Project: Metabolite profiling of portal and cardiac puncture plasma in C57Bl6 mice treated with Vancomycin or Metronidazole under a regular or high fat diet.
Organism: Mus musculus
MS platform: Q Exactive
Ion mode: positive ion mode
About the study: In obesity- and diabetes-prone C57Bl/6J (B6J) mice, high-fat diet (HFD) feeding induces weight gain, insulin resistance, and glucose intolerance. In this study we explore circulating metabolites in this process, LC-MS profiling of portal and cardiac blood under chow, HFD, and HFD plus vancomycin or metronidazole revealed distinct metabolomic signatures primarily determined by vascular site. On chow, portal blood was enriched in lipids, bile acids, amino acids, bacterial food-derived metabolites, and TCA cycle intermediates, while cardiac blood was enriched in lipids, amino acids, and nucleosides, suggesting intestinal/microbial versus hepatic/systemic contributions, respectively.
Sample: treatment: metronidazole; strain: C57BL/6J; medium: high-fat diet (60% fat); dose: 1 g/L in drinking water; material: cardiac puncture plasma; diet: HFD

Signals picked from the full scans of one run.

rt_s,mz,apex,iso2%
589,130.085,3.4e5,-
589,102.127,2.6e6,-
589,167.012,1.5e6,-
589,413.128,2.2e5,10
589,435.110,1.7e5,-
591,75.099,4.7e5,-
592,135.101,2.5e5,-
593,163.132,7.3e5,-
593,118.085,4.5e5,-
593,171.148,8.2e5,-
593,118.085,4.3e5,-
593,100.075,2.1e5,-
594,512.982,2.6e5,-
595,84.959,2.6e5,-
595,276.153,2.1e5,-
595,102.127,2.5e6,-
595,542.668,2.2e5,-
596,227.112,5.3e5,-
597,171.148,6.5e5,-
597,542.333,2.8e5,-
598,241.153,8.0e5,-
598,373.216,1.9e5,-
599,118.085,3.8e5,-
601,527.992,1.7e5,-
601,158.026,1.0e6,-
602,102.127,2.6e6,-
605,118.085,3.3e5,-
605,118.085,3.3e5,-
607,192.073,1.8e5,-
608,161.127,2.7e5,-
608,84.959,2.3e5,-
608,163.132,7.0e5,-
609,102.127,2.6e6,-
609,118.085,3.2e5,-
609,167.012,1.2e6,-
612,357.210,2.5e5,-
613,173.077,3.7e5,-
615,84.959,2.1e5,-
617,118.085,2.8e5,-
618,177.122,1.8e5,-
619,171.148,6.4e5,-
619,118.085,2.9e5,-
620,167.012,1.1e6,-
622,84.959,2.2e5,-
622,118.085,2.8e5,-
623,175.143,2.8e6,-
624,113.107,9.7e5,-
625,118.085,2.8e5,-
628,102.127,2.4e6,-
635,104.106,3.8e5,-
636,163.132,7.3e5,-
637,104.106,5.1e5,-
637,281.093,3.2e5,-
638,241.128,2.4e6,1
638,296.063,2.5e5,-
638,121.068,3.9e5,-
642,79.021,3.0e6,-
642,260.195,1.9e5,-
644,79.021,3.0e6,-
644,132.101,2.4e5,-
644,84.959,2.2e5,-
645,102.127,2.5e6,-
645,171.148,5.9e5,-
646,163.132,7.0e5,-
648,118.085,2.1e5,-
649,171.148,6.2e5,-
651,102.127,2.6e6,-
651,118.085,2.2e5,-
652,79.021,3.0e6,-
656,246.179,1.4e6,1
656,123.593,4.0e5,-
657,167.012,8.0e5,-
658,128.070,1.9e5,-
659,75.099,4.7e5,-
660,167.012,8.6e5,-
660,163.132,7.2e5,-
660,171.148,5.8e5,-
660,205.153,3.5e5,-
661,128.070,1.7e5,-
662,75.099,4.2e5,-
664,171.148,5.5e5,-
664,167.012,8.0e5,-
665,171.148,5.8e5,-
666,242.640,1.1e6,-
667,79.021,2.7e6,-
672,79.021,3.0e6,-
673,129.101,5.7e5,-
675,84.959,2.0e5,-
677,171.148,5.8e5,-
677,129.101,1.5e6,-
678,132.101,2.2e5,-
680,184.072,1.3e6,-
680,130.085,2.5e5,-
681,79.021,3.0e6,-
681,214.646,2.5e5,-
682,143.153,2.5e5,-
685,163.132,7.4e5,-
690,171.148,5.7e5,-
690,167.012,7.9e5,-
690,163.132,6.9e5,-
692,79.021,3.0e6,-
692,179.127,1.6e6,-
693,158.026,1.1e6,-
693,357.247,5.2e5,-
693,179.629,3.0e5,-
695,128.070,1.8e5,-
697,146.164,1.6e6,-
698,163.132,7.0e5,-
699,100.075,1.8e5,-
700,79.021,2.9e6,-
700,79.021,2.7e6,-
701,128.070,1.7e5,-
703,79.021,2.8e6,-
705,79.021,2.9e6,-
706,75.099,4.3e5,-
706,171.148,5.8e5,-
706,132.101,2.1e5,-
708,185.127,3.4e5,-
708,158.026,1.1e6,-
708,144.981,2.9e5,-
711,75.100,3.5e5,-
712,79.021,2.5e6,-
714,128.070,1.8e5,-
719,79.021,2.6e6,-
720,102.127,2.3e6,-
720,79.021,2.9e6,-
723,128.070,1.7e5,-
724,79.021,2.8e6,-
724,102.127,2.5e6,-
725,79.021,2.7e6,-
726,144.981,3.2e5,-
726,126.054,2.0e5,-
732,79.021,2.9e6,-
732,163.132,7.0e5,-
732,79.021,2.8e6,-
733,75.099,4.4e5,-
734,79.021,2.4e6,-
737,102.127,2.3e6,-
738,79.021,2.8e6,-
738,163.132,7.3e5,-
739,171.148,5.6e5,-
739,128.070,1.7e5,-
740,79.021,2.7e6,-
741,79.021,2.6e6,-
745,141.958,4.8e5,-
745,125.985,8.3e5,-
746,79.021,2.8e6,-
747,75.099,4.1e5,-
748,126.054,2.1e5,-
748,79.021,2.6e6,-
751,79.021,2.6e6,-
751,100.075,2.0e5,-
751,84.959,1.7e5,-
752,102.127,2.2e6,-
753,75.099,4.2e5,-
754,79.021,2.8e6,-
755,163.132,6.5e5,-
757,159.968,2.6e5,-
758,128.070,1.7e5,-
758,171.148,5.5e5,-
759,79.021,2.6e6,-
759,79.021,2.7e6,-
760,75.099,4.3e5,-
761,102.127,2.3e6,-
762,171.148,5.7e5,-
762,141.958,5.2e5,-
763,79.021,2.7e6,-
766,79.021,2.7e6,-
767,102.127,2.2e6,-
768,100.075,1.8e5,-
771,102.127,2.3e6,-
773,126.054,2.0e5,-
773,79.021,2.7e6,-
774,79.021,2.7e6,-
774,102.127,2.3e6,-
775,100.075,1.9e5,-
775,214.077,1.9e5,-
775,128.070,1.9e5,-
776,79.021,2.7e6,-
776,279.684,1.7e5,-
776,102.127,2.4e6,-
776,171.148,5.7e5,-
780,79.021,2.4e6,-
780,79.021,2.7e6,-
783,75.099,3.9e5,-
784,79.021,2.5e6,-
785,79.021,2.7e6,-
785,75.099,4.2e5,-
789,75.099,3.9e5,-
790,79.021,2.6e6,-
791,163.132,7.4e5,-
793,79.021,2.5e6,-
794,126.054,2.1e5,-
798,128.070,1.7e5,-
799,128.070,1.7e5,-
800,75.099,3.6e5,-
801,79.021,2.5e6,-
801,102.127,2.2e6,-
802,79.021,2.5e6,-
803,171.148,5.5e5,-
805,79.021,2.5e6,-
806,100.075,1.9e5,-
808,79.021,2.4e6,-
809,171.148,5.3e5,-
810,79.021,2.6e6,-
810,102.127,2.3e6,-
813,182.984,1.2e6,-
815,79.021,2.3e6,-
815,75.099,4.2e5,-
816,128.070,1.8e5,-
816,159.968,3.0e5,-
817,214.079,1.7e5,-
817,79.021,2.3e6,-
817,118.064,1.9e5,-
820,100.075,1.9e5,-
821,128.070,1.7e5,-
822,79.021,2.4e6,-
822,196.153,2.0e5,-
823,79.021,2.4e6,-
823,75.099,4.3e5,-
825,79.021,2.4e6,-
825,102.127,2.2e6,-
825,171.148,5.4e5,-
825,135.101,2.6e5,-
828,79.021,2.4e6,-
828,79.021,2.3e6,-
829,163.132,7.3e5,-
830,129.101,4.0e5,-
831,141.958,6.8e5,-
831,79.021,2.2e6,-
832,128.070,1.7e5,-
833,75.099,4.0e5,-
834,79.021,2.3e6,-
834,126.054,2.1e5,-
836,79.021,2.2e6,-
836,171.148,5.3e5,-
837,102.127,2.3e6,-
838,75.099,4.0e5,-
847,75.099,3.7e5,-
848,79.021,2.1e6,-
848,118.064,1.9e5,-
850,163.132,7.1e5,-
852,79.021,2.3e6,-
852,102.127,2.3e6,-
852,75.099,4.3e5,-
853,102.127,2.0e6,-
855,79.021,2.0e6,-
858,128.070,1.7e5,-
859,102.127,2.2e6,-
861,79.021,2.2e6,-
861,171.148,5.4e5,-
863,75.100,3.6e5,-
865,102.127,2.3e6,-
865,79.021,2.2e6,-
865,126.054,2.0e5,-
866,182.984,1.3e6,-
867,75.099,3.8e5,-
869,100.075,1.8e5,-
870,171.148,4.8e5,-
873,171.148,5.0e5,-
873,118.064,1.8e5,-
876,79.021,2.1e6,-
883,79.021,2.0e6,-
884,163.132,7.1e5,-
885,171.148,5.2e5,-
886,102.127,2.2e6,-
886,141.958,6.7e5,-
891,79.021,2.0e6,-
894,126.054,2.3e5,-
899,102.127,2.3e6,-
899,79.021,2.0e6,-
899,182.984,1.4e6,-
901,79.021,2.1e6,-
901,171.148,5.5e5,-
902,128.070,1.7e5,-
908,75.099,3.7e5,-
910,75.099,3.8e5,-
912,79.021,1.9e6,-
913,102.127,2.2e6,-
913,206.151,4.1e5,-
914,79.021,2.0e6,-
914,79.021,1.8e6,-
916,75.099,4.3e5,-
916,118.064,1.7e5,-
918,102.127,2.1e6,-
921,75.099,4.2e5,-
921,75.100,3.8e5,-
921,79.021,1.8e6,-
924,167.012,6.5e5,-
924,102.127,2.1e6,-
925,79.021,1.9e6,-
925,75.099,4.1e5,-
926,75.099,3.9e5,-
927,167.012,5.7e5,-
929,102.127,2.1e6,-
930,102.127,2.2e6,-
930,79.021,1.9e6,-
933,79.021,1.9e6,-
933,100.075,2.0e5,-
936,79.021,1.8e6,-
936,75.099,3.5e5,-
938,75.099,4.5e5,-
939,182.984,1.4e6,-
940,79.021,1.9e6,-
942,158.026,1.3e6,-
942,75.099,4.0e5,-
942,231.115,1.5e6,-
942,144.981,3.2e5,-
942,126.054,2.0e5,-
943,79.021,1.9e6,-
943,102.127,2.3e6,-
943,167.012,7.2e5,-
945,143.996,2.5e5,-
946,146.979,2.2e5,-
950,75.100,3.5e5,-
951,75.100,3.1e5,-
952,79.021,1.6e6,-
952,214.080,1.7e5,-
953,79.021,1.8e6,-
954,102.127,2.1e6,-
956,79.021,1.7e6,-
956,84.959,1.7e5,-
957,75.100,3.5e5,-
958,79.021,1.6e6,-
959,171.185,3.4e5,-
959,102.127,2.1e6,-
959,75.099,4.1e5,-
